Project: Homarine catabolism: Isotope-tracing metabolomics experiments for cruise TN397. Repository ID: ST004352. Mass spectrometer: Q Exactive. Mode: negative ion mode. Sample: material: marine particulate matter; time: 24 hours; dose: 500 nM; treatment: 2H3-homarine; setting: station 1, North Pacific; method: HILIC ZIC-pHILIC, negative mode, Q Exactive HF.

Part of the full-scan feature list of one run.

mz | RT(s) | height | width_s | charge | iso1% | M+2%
110.0238 | 5 | 4.2e5 | 4 | - | - | -
112.0394 | 5 | 4.1e5 | 5 | - | - | -
117.0182 | 5 | 3.3e5 | 6 | - | - | -
85.0396 | 5 | 2.9e5 | 4 | - | - | -
89.0233 | 5 | 2.8e5 | 5 | - | - | -
112.0030 | 5 | 2.7e5 | 4 | - | - | -
115.0139 | 5 | 2.5e5 | 4 | - | - | -
126.0301 | 5 | 1.8e5 | 6 | - | - | -
115.0027 | 5 | 1.7e5 | 9 | - | - | -
129.0185 | 5 | 1.3e5 | 5 | - | - | -
124.0031 | 5 | 7.2e4 | 6 | - | - | -
94.0288 | 6 | 4.1e5 | 4 | - | - | -
73.0158 | 6 | 4.0e5 | 5 | - | - | -
149.0461 | 6 | 3.7e5 | 3 | - | - | -
123.0190 | 6 | 3.6e5 | 4 | - | - | -
88.0029 | 6 | 3.6e5 | 9 | - | - | -
87.0189 | 6 | 3.5e5 | 4 | - | - | -
134.8938 | 6 | 3.4e5 | 6 | - | - | -
175.0620 | 6 | 3.4e5 | 14 | - | - | -
146.0352 | 6 | 3.1e5 | 3 | - | - | -
133.0399 | 6 | 3.1e5 | 3 | - | - | -
120.0194 | 6 | 3.0e5 | 3 | - | - | -
160.0510 | 6 | 2.9e5 | 4 | - | - | -
84.0193 | 6 | 2.9e5 | 4 | - | - | -
161.0463 | 6 | 2.6e5 | 3 | - | - | -
173.0463 | 6 | 2.5e5 | 4 | - | - | -
187.0621 | 6 | 2.2e5 | 7 | - | - | -
189.0778 | 6 | 2.1e5 | 24 | - | - | -
135.0303 | 6 | 2.0e5 | 3 | - | - | -
137.0460 | 6 | 1.4e5 | 3 | - | - | -
151.0618 | 6 | 1.2e5 | 3 | - | - | -
108.0444 | 6 | 1.2e5 | 4 | - | - | -
162.0303 | 6 | 1.2e5 | 4 | - | - | -
103.0026 | 6 | 1.1e5 | 4 | - | - | -
159.0304 | 6 | 1.1e5 | 3 | - | - | -
88.9870 | 6 | 1.1e5 | 15 | - | - | -
154.0617 | 6 | 1.1e5 | 4 | - | - | -
136.8908 | 6 | 1.0e5 | 4 | - | - | -
174.0667 | 6 | 1.0e5 | 12 | - | - | -
177.0413 | 6 | 8.2e4 | 3 | - | - | -
147.0557 | 6 | 5.6e4 | 10 | - | - | -
146.0545 | 7 | 8.0e4 | 14 | - | - | -
85.9985 | 8 | 4.0e5 | 9 | - | - | -
146.9651 | 8 | 3.2e5 | 7 | - | - | -
63.9914 | 9 | 1.4e5 | 8 | - | - | -
177.0777 | 10 | 2.9e5 | 57 | - | - | -
202.0732 | 10 | 1.4e5 | 15 | - | - | -
155.0353 | 10 | 8.7e4 | 9 | - | - | -
124.0871 | 10 | 6.9e4 | 14 | - | - | -
103.0291 | 10 | 6.5e4 | 13 | - | - | -
178.0728 | 10 | 6.2e4 | 11 | - | - | -
134.0544 | 10 | 6.0e4 | 6 | - | - | -
273.0769 | 10 | 6.0e4 | 6 | - | - | -
139.0617 | 10 | 5.7e4 | 11 | - | - | -
172.0705 | 10 | 4.7e4 | 9 | - | - | -
215.1047 | 10 | 4.3e4 | 6 | - | - | -
91.0210 | 11 | 4.2e5 | 86 | - | - | -
112.0143 | 11 | 8.8e4 | 27 | - | - | -
68.0243 | 11 | 7.4e4 | 24 | - | - | -
84.9501 | 11 | 6.1e4 | 7 | - | - | -
241.0845 | 11 | 5.4e4 | 12 | - | - | -
61.0431 | 12 | 4.9e4 | 9 | - | - | -
238.1278 | 13 | 5.9e4 | 12 | - | - | -
117.0548 | 13 | 4.8e4 | 14 | - | - | -
137.0711 | 13 | 4.7e4 | 12 | - | - | -
61.0175 | 13 | 4.3e5 | 7 | - | - | -
228.0889 | 13 | 6.6e4 | 23 | - | - | -
164.0571 | 13 | 4.4e4 | 21 | - | - | -
125.0711 | 14 | 9.2e4 | 18 | - | - | -
176.0824 | 14 | 8.5e4 | 18 | - | - | -
83.0433 | 14 | 6.8e4 | 9 | - | - | -
248.7659 | 14 | 6.3e4 | 6 | - | - | -
243.1000 | 14 | 5.9e4 | 10 | - | - | -
176.0936 | 14 | 5.5e4 | 9 | - | - | -
227.1048 | 14 | 5.1e4 | 23 | - | - | -
165.0407 | 14 | 4.0e4 | 5 | - | - | -
213.0892 | 15 | 1.0e5 | 10 | - | - | -
201.0891 | 15 | 5.2e4 | 5 | - | - | -
189.0891 | 15 | 5.0e4 | 9 | - | - | -
199.1701 | 16 | 4.7e4 | 15 | - | - | -
249.1785 | 16 | 4.5e4 | 4 | - | - | -
158.0545 | 17 | 4.6e4 | 12 | - | - | -
141.0661 | 18 | 5.0e4 | 10 | - | - | -
114.9350 | 20 | 8.6e4 | 9 | - | - | -
61.9982 | 21 | 1.1e5 | 28 | - | - | -
227.0579 | 21 | 6.0e4 | 10 | - | - | -
127.0141 | 22 | 4.0e4 | 9 | - | - | -
161.0826 | 23 | 1.9e5 | 53 | - | - | -
92.0324 | 23 | 1.6e5 | 17 | - | - | -
213.0893 | 23 | 1.1e5 | 19 | - | - | -
142.0402 | 23 | 8.1e4 | 23 | - | - | -
110.0713 | 23 | 6.4e4 | 43 | - | - | -
116.9335 | 23 | 4.7e4 | 13 | - | - | -
188.0575 | 24 | 1.1e5 | 8 | - | - | -
109.0509 | 24 | 1.0e5 | 25 | - | - | -
119.0354 | 24 | 9.0e4 | 8 | - | - | -
179.0569 | 24 | 7.5e4 | 28 | - | - | -
193.0728 | 24 | 7.2e4 | 7 | - | - | -
170.0467 | 24 | 6.8e4 | 5 | - | - | -
151.0697 | 24 | 6.5e4 | 13 | - | - | -
105.9824 | 24 | 6.4e4 | 9 | - | - | -
106.0974 | 24 | 5.2e4 | 6 | - | - | -
248.7660 | 24 | 5.1e4 | 9 | - | - | -
157.0115 | 24 | 5.0e4 | 12 | - | - | -
189.0890 | 24 | 4.2e4 | 12 | - | - | -
210.0784 | 25 | 9.9e4 | 24 | - | - | -
293.1765 | 25 | 5.5e4 | 31 | - | - | -
115.0291 | 27 | 9.6e4 | 27 | - | - | -
146.0464 | 27 | 8.1e4 | 8 | - | - | -
229.0845 | 27 | 7.6e4 | 6 | - | - | -
239.1062 | 27 | 7.5e4 | 69 | - | - | -
200.0574 | 27 | 4.7e4 | 7 | - | - | -
197.0832 | 27 | 4.4e4 | 6 | - | - | -
172.0702 | 27 | 4.1e4 | 6 | - | - | -
187.0734 | 28 | 8.1e4 | 46 | - | - | -
239.1401 | 28 | 7.3e4 | 79 | - | - | -
214.0805 | 28 | 8.2e4 | 21 | - | - | -
164.0653 | 28 | 4.9e4 | 17 | - | - | -
211.9118 | 29 | 5.7e4 | 23 | - | - | -
178.0616 | 30 | 7.0e4 | 55 | - | - | -
93.0190 | 30 | 5.3e4 | 8 | - | - | -
212.2360 | 30 | 4.6e4 | 6 | - | - | -
124.0871 | 30 | 4.0e4 | 6 | - | - | -
102.0550 | 31 | 1.5e5 | 28 | - | - | -
170.9962 | 31 | 7.6e4 | 23 | - | - | -
249.1783 | 31 | 4.6e4 | 8 | - | - | -
214.0804 | 33 | 9.9e4 | 24 | - | - | -
113.0234 | 33 | 3.9e4 | 10 | - | - | -
116.9334 | 34 | 6.0e4 | 7 | - | - | -
197.0827 | 35 | 4.1e4 | 7 | - | - | -
83.0433 | 36 | 4.8e4 | 10 | - | - | -
196.0626 | 37 | 7.3e4 | 28 | - | - | -
148.0702 | 37 | 5.3e4 | 11 | - | - | -
149.0825 | 38 | 8.0e4 | 41 | - | - | -
158.0352 | 38 | 5.3e4 | 9 | - | - | -
85.0032 | 38 | 5.0e4 | 12 | - | - | -
191.0933 | 39 | 1.0e5 | 24 | - | - | -
61.0046 | 39 | 9.9e4 | 24 | - | - | -
213.0739 | 39 | 9.8e4 | 5 | - | - | -
166.0616 | 39 | 7.9e4 | 17 | - | - | -
147.0556 | 39 | 5.9e4 | 26 | - | - | -
127.0140 | 39 | 5.5e4 | 21 | - | - | -
131.0605 | 39 | 5.4e4 | 8 | - | - | -
172.0702 | 39 | 5.0e4 | 6 | - | - | -
227.2018 | 39 | 4.7e4 | 15 | - | - | -
187.0814 | 39 | 4.7e4 | 9 | - | - | -
221.1547 | 40 | 5.1e4 | 10 | - | - | -
117.0195 | 41 | 1.1e5 | 17 | - | - | -
169.0514 | 41 | 7.1e4 | 35 | - | - | -
237.0892 | 42 | 7.0e4 | 23 | - | - | -
134.0545 | 42 | 5.6e4 | 15 | - | - | -
238.1278 | 43 | 6.5e4 | 20 | - | - | -
91.0389 | 44 | 5.7e4 | 17 | - | - | -
209.9488 | 44 | 5.5e4 | 8 | - | - | -
222.9698 | 44 | 5.1e4 | 7 | - | - | -
178.0728 | 44 | 4.8e4 | 27 | - | - | -
165.0407 | 45 | 4.0e4 | 19 | - | - | -
134.8938 | 46 | 1.1e5 | 15 | - | - | -
61.0360 | 46 | 9.9e4 | 46 | - | - | -
93.0277 | 47 | 8.0e4 | 46 | - | - | -
157.0115 | 47 | 7.8e4 | 18 | - | - | -
211.0736 | 47 | 7.6e4 | 46 | - | - | -
255.0999 | 47 | 7.0e4 | 11 | - | - | -
137.0711 | 47 | 6.6e4 | 39 | - | - | -
141.0661 | 47 | 6.4e4 | 12 | - | - | -
201.0890 | 47 | 6.4e4 | 25 | - | - | -
129.0548 | 47 | 5.9e4 | 30 | - | - | -
229.0845 | 47 | 5.7e4 | 17 | - | - | -
151.0505 | 47 | 5.3e4 | 17 | - | - | -
227.1050 | 47 | 5.2e4 | 14 | - | - | -
224.0942 | 47 | 4.9e4 | 18 | - | - | -
172.0705 | 47 | 4.5e4 | 14 | - | - | -
134.0715 | 48 | 2.2e5 | 29 | - | - | -
198.0782 | 48 | 2.0e5 | 44 | - | - | -
174.0779 | 48 | 1.7e5 | 21 | - | - | -
107.0370 | 48 | 1.6e5 | 37 | - | - | -
190.0730 | 48 | 1.4e5 | 25 | - | - | -
117.0197 | 48 | 1.2e5 | 5 | - | - | -
84.0273 | 48 | 1.1e5 | 10 | - | - | -
139.0504 | 48 | 9.8e4 | 14 | - | - | -
201.0779 | 48 | 9.7e4 | 6 | - | - | -
150.0301 | 48 | 9.6e4 | 16 | - | - | -
105.9824 | 48 | 9.5e4 | 7 | - | - | -
211.9116 | 48 | 8.9e4 | 14 | - | - | -
248.7661 | 48 | 8.5e4 | 10 | - | - | -
143.0355 | 48 | 7.7e4 | 23 | - | - | -
228.0888 | 48 | 6.6e4 | 26 | - | - | -
83.0433 | 48 | 6.1e4 | 5 | - | - | -
193.0728 | 48 | 6.0e4 | 13 | - | - | -
189.0889 | 48 | 5.8e4 | 16 | - | - | -
200.0574 | 48 | 5.7e4 | 23 | - | - | -
139.0617 | 48 | 5.1e4 | 5 | - | - | -
215.0685 | 48 | 4.3e4 | 5 | - | - | -
108.0557 | 49 | 4.1e5 | 24 | - | - | -
149.0461 | 49 | 2.8e5 | 25 | - | - | -
146.0715 | 49 | 2.5e5 | 47 | - | - | -
135.0555 | 49 | 1.6e5 | 34 | - | - | -
134.0589 | 49 | 1.1e5 | 8 | - | - | -
80.0243 | 49 | 1.1e5 | 32 | - | - | -
176.0573 | 49 | 8.3e4 | 9 | - | - | -
112.0506 | 49 | 7.9e4 | 12 | - | - | -
159.0305 | 49 | 7.4e4 | 12 | - | - | -
97.0033 | 49 | 6.8e4 | 30 | - | - | -
93.0195 | 49 | 6.7e4 | 14 | - | - | -
106.0970 | 49 | 6.7e4 | 15 | - | - | -
212.2358 | 49 | 6.6e4 | 5 | - | - | -
176.0936 | 49 | 6.5e4 | 8 | - | - | -
182.0466 | 49 | 6.3e4 | 10 | - | - | -
131.0435 | 49 | 6.1e4 | 25 | - | - | -
119.0479 | 49 | 6.0e4 | 12 | - | - | -
230.1049 | 49 | 6.0e4 | 24 | - | - | -
242.1046 | 49 | 5.0e4 | 5 | - | - | -
137.0542 | 49 | 5.0e4 | 9 | - | - | -
82.0480 | 49 | 4.6e4 | 19 | - | - | -
116.0344 | 49 | 4.4e4 | 11 | - | - | -
61.1154 | 50 | 2.5e5 | 23 | - | - | -
214.0810 | 50 | 1.4e5 | 20 | - | - | -
246.0573 | 50 | 7.7e4 | 43 | - | - | -
243.0998 | 50 | 6.6e4 | 22 | - | - | -
199.1701 | 50 | 5.9e4 | 5 | - | - | -
61.0269 | 51 | 1.1e5 | 13 | - | - | -
124.0506 | 52 | 3.7e5 | 5 | - | - | -
185.0828 | 53 | 1.4e5 | 5 | - | - | -
213.0893 | 53 | 1.3e5 | 22 | - | - | -
218.1047 | 53 | 6.2e4 | 13 | - | - | -
61.0268 | 54 | 9.8e4 | 14 | - | - | -
227.0287 | 54 | 4.5e4 | 11 | - | - | -
246.0573 | 58 | 4.9e4 | 15 | - | - | -
110.0713 | 60 | 5.5e4 | 11 | - | - | -
239.1131 | 60 | 5.5e4 | 37 | - | - | -
218.1047 | 60 | 4.9e4 | 8 | - | - | -
129.0296 | 61 | 5.4e4 | 21 | - | - | -
227.2018 | 61 | 5.2e4 | 14 | - | - | -
311.1692 | 61 | 4.3e4 | 9 | - | - | -
124.0281 | 62 | 3.9e4 | 7 | - | - | -
170.9963 | 63 | 6.8e4 | 35 | - | - | -
112.0394 | 63 | 5.4e4 | 28 | - | - | -
117.0197 | 64 | 9.3e4 | 10 | - | - | -
179.0569 | 64 | 6.4e4 | 14 | - | - | -
93.0192 | 64 | 6.4e4 | 17 | - | - | -
61.0431 | 64 | 5.4e4 | 13 | - | - | -
159.0305 | 64 | 4.6e4 | 15 | - | - | -
164.0571 | 64 | 4.5e4 | 10 | - | - | -
147.0557 | 64 | 3.9e4 | 6 | - | - | -
184.0624 | 65 | 1.3e5 | 14 | - | - | -
210.0784 | 65 | 7.2e4 | 6 | - | - | -
211.0736 | 65 | 6.4e4 | 21 | - | - | -
131.0435 | 65 | 4.9e4 | 8 | - | - | -
132.0387 | 65 | 4.6e4 | 19 | - | - | -
137.0540 | 65 | 4.4e4 | 6 | - | - | -
122.0543 | 65 | 4.0e4 | 5 | - | - | -
151.0505 | 66 | 4.9e4 | 6 | - | - | -
115.0026 | 66 | 4.5e4 | 7 | - | - | -
108.0323 | 66 | 3.9e4 | 6 | - | - | -
61.0043 | 67 | 9.0e4 | 26 | - | - | -
82.0287 | 68 | 4.4e5 | 7 | - | - | -
182.0467 | 68 | 4.5e4 | 12 | - | - | -
213.0738 | 69 | 1.3e5 | 13 | - | - | -
126.0299 | 69 | 7.0e4 | 28 | - | - | -
96.0193 | 69 | 5.5e4 | 35 | - | - | -
215.0095 | 69 | 5.1e4 | 7 | - | - | -
99.0441 | 69 | 4.0e4 | 9 | - | - | -
239.1130 | 70 | 4.0e4 | 19 | - | - | -
61.0272 | 71 | 9.5e4 | 20 | - | - | -
429.0735 | 72 | 7.8e4 | 9 | - | - | -
68.0243 | 72 | 6.6e4 | 20 | - | - | -
88.9870 | 72 | 5.8e4 | 19 | - | - | -
164.0652 | 72 | 4.0e4 | 10 | - | - | -
415.0582 | 73 | 5.7e4 | 6 | - | - | -
243.0998 | 73 | 5.4e4 | 8 | - | - | -
223.0736 | 73 | 4.8e4 | 16 | - | - | -
117.0196 | 74 | 7.1e4 | 7 | - | - | -
228.0888 | 74 | 6.4e4 | 21 | - | - | -
200.0575 | 74 | 6.1e4 | 5 | - | - | -
176.0572 | 74 | 5.7e4 | 15 | - | - | -
187.0733 | 74 | 5.6e4 | 20 | - | - | -
191.0570 | 74 | 5.4e4 | 21 | - | - | -
227.1049 | 74 | 5.2e4 | 8 | - | - | -
110.0713 | 74 | 4.6e4 | 6 | - | - | -
154.0613 | 74 | 4.0e4 | 6 | - | - | -
379.0768 | 74 | 8.5e4 | 12 | - | - | -
401.0282 | 74 | 6.7e4 | 6 | - | - | -
443.0893 | 74 | 5.3e4 | 10 | - | - | -
143.0355 | 74 | 4.9e4 | 11 | - | - | -
160.0703 | 74 | 4.8e4 | 6 | - | - | -
479.0704 | 74 | 4.8e4 | 8 | - | - | -
103.0291 | 74 | 4.6e4 | 13 | - | - | -
351.0453 | 75 | 3.8e5 | 7 | 1 | 11 | -
365.0609 | 75 | 1.5e5 | 9 | - | - | -
445.2116 | 75 | 7.4e4 | 11 | - | - | -
426.9683 | 75 | 6.6e4 | 7 | - | - | -
83.0433 | 75 | 5.3e4 | 14 | - | - | -
94.0036 | 75 | 5.1e4 | 11 | - | - | -
124.0588 | 75 | 5.0e4 | 6 | - | - | -
165.0404 | 75 | 4.7e4 | 15 | - | - | -
237.0894 | 75 | 4.1e4 | 7 | - | - | -
315.0642 | 76 | 2.5e5 | 7 | - | - | -
230.1049 | 76 | 6.2e4 | 6 | - | - | -
473.2824 | 76 | 5.9e4 | 14 | - | - | -
224.0942 | 76 | 5.6e4 | 15 | - | - | -
90.9702 | 76 | 5.1e4 | 15 | - | - | -
134.0544 | 76 | 4.4e4 | 6 | - | - | -
349.2026 | 77 | 2.2e5 | 11 | - | - | -
287.0326 | 78 | 2.0e5 | 6 | - | - | -
61.9982 | 78 | 1.2e5 | 7 | - | - | -
331.0594 | 78 | 5.6e4 | 7 | - | - | -
249.1779 | 78 | 3.9e4 | 12 | - | - | -
387.1698 | 79 | 1.3e5 | 7 | - | - | -
335.1869 | 79 | 9.0e4 | 16 | - | - | -
225.1860 | 79 | 5.8e4 | 5 | - | - | -
247.1704 | 79 | 4.8e4 | 7 | - | - | -
239.1289 | 80 | 1.0e5 | 8 | - | - | -
251.0515 | 80 | 9.7e4 | 7 | - | - | -
269.0237 | 80 | 5.6e4 | 5 | - | - | -
213.1858 | 80 | 4.2e4 | 5 | - | - | -
241.1448 | 81 | 6.9e4 | 6 | - | - | -
82.9599 | 81 | 6.7e4 | 22 | - | - | -
197.1545 | 81 | 4.3e4 | 7 | - | - | -
227.2016 | 82 | 1.2e5 | 14 | - | - | -
309.1712 | 82 | 1.0e5 | 9 | - | - | -
331.1557 | 82 | 5.5e4 | 9 | - | - | -
363.1819 | 82 | 5.2e4 | 10 | - | - | -
277.1446 | 82 | 4.4e4 | 5 | - | - | -
429.2287 | 82 | 4.3e4 | 9 | - | - | -
171.0092 | 83 | 1.9e5 | 6 | - | - | -
139.0166 | 83 | 1.2e5 | 6 | - | - | -
401.0883 | 83 | 1.0e5 | 9 | - | - | -
313.1815 | 83 | 9.8e4 | 11 | - | - | -
221.1545 | 83 | 7.5e4 | 39 | - | - | -
351.1817 | 83 | 6.3e4 | 8 | - | - | -
333.2076 | 83 | 5.8e4 | 11 | - | - | -
207.0660 | 83 | 5.1e4 | 10 | - | - | -
329.1392 | 83 | 4.7e4 | 8 | - | - | -
319.1919 | 83 | 4.5e4 | 7 | - | - | -
179.0708 | 84 | 2.4e5 | 6 | - | - | -
185.1542 | 84 | 1.8e5 | 9 | - | - | -
329.1281 | 84 | 1.5e5 | 6 | - | - | -
203.0132 | 84 | 1.5e5 | 5 | - | - | -
331.1920 | 84 | 1.1e5 | 16 | - | - | -
187.1336 | 84 | 8.4e4 | 9 | - | - | -
333.1714 | 84 | 7.7e4 | 11 | - | - | -
119.0104 | 84 | 7.6e4 | 5 | - | - | -
321.1710 | 84 | 7.3e4 | 10 | - | - | -
269.2127 | 84 | 6.5e4 | 11 | - | - | -
97.0033 | 84 | 6.0e4 | 6 | - | - | -
118.9916 | 85 | 4.4e5 | 5 | - | - | -
315.1606 | 85 | 5.2e4 | 8 | - | - | -
317.1762 | 85 | 4.8e4 | 10 | - | - | -
315.1970 | 86 | 7.2e4 | 9 | - | - | -
173.1178 | 87 | 2.2e5 | 7 | - | - | -
225.1132 | 87 | 9.8e4 | 6 | - | - | -
336.3278 | 87 | 8.0e4 | 26 | - | - | -
377.2339 | 87 | 6.8e4 | 12 | - | - | -
417.2289 | 87 | 6.7e4 | 14 | - | - | -
317.1402 | 87 | 5.5e4 | 7 | - | - | -
301.1450 | 87 | 4.7e4 | 9 | - | - | -
347.1868 | 88 | 1.2e5 | 10 | - | - | -
313.1451 | 88 | 1.1e5 | 8 | - | - | -
417.1772 | 88 | 5.3e4 | 6 | - | - | -
173.0050 | 88 | 2.9e5 | 8 | - | - | -
147.0556 | 88 | 4.9e4 | 19 | - | - | -
365.1972 | 88 | 4.8e4 | 7 | - | - | -
129.0148 | 89 | 1.6e5 | 6 | - | - | -
177.0916 | 89 | 1.6e5 | 7 | - | - | -
185.1180 | 89 | 8.6e4 | 13 | - | - | -
199.1338 | 89 | 7.3e4 | 6 | - | - | -
199.0974 | 90 | 2.1e5 | 7 | - | - | -
225.0075 | 90 | 1.2e5 | 5 | - | - | -
329.1762 | 90 | 1.1e5 | 13 | - | - | -
212.8762 | 90 | 6.2e4 | 13 | - | - | -
88.9870 | 90 | 4.7e4 | 17 | - | - | -
205.1595 | 91 | 1.7e5 | 334 | - | - | -
159.1020 | 91 | 1.1e5 | 6 | - | - | -
283.6377 | 91 | 7.4e4 | 14 | - | - | -
125.0347 | 92 | 2.9e5 | 6 | - | - | -
152.0458 | 92 | 2.6e5 | 5 | - | - | -
98.0349 | 92 | 2.4e5 | 14 | - | - | -
137.0348 | 92 | 2.0e5 | 6 | - | - | -
94.0036 | 92 | 1.8e5 | 9 | - | - | -
210.0593 | 92 | 1.8e5 | 18 | - | - | -
140.0457 | 92 | 1.6e5 | 11 | - | - | -
204.0886 | 92 | 1.4e5 | 13 | - | - | -
166.0617 | 92 | 1.4e5 | 5 | - | - | -
139.0505 | 92 | 1.3e5 | 26 | - | - | -
126.0299 | 92 | 1.3e5 | 6 | - | - | -
149.0825 | 92 | 1.3e5 | 14 | - | - | -
146.0545 | 92 | 1.3e5 | 10 | - | - | -
110.0237 | 92 | 1.3e5 | 7 | - | - | -
101.0346 | 92 | 1.1e5 | 32 | - | - | -
93.0198 | 92 | 1.1e5 | 8 | - | - | -
112.0394 | 92 | 1.0e5 | 19 | - | - | -
148.1124 | 92 | 9.2e4 | 17 | - | - | -
271.0862 | 92 | 7.5e4 | 4 | - | - | -
124.0588 | 92 | 7.0e4 | 16 | - | - | -
215.1048 | 92 | 6.4e4 | 11 | - | - | -
173.0225 | 93 | 3.2e5 | 6 | - | - | -
141.0006 | 93 | 1.9e5 | 15 | - | - | -
212.2352 | 93 | 1.4e5 | 11 | - | - | -
141.0913 | 93 | 5.9e4 | 7 | - | - | -
116.0343 | 93 | 4.8e4 | 10 | - | - | -
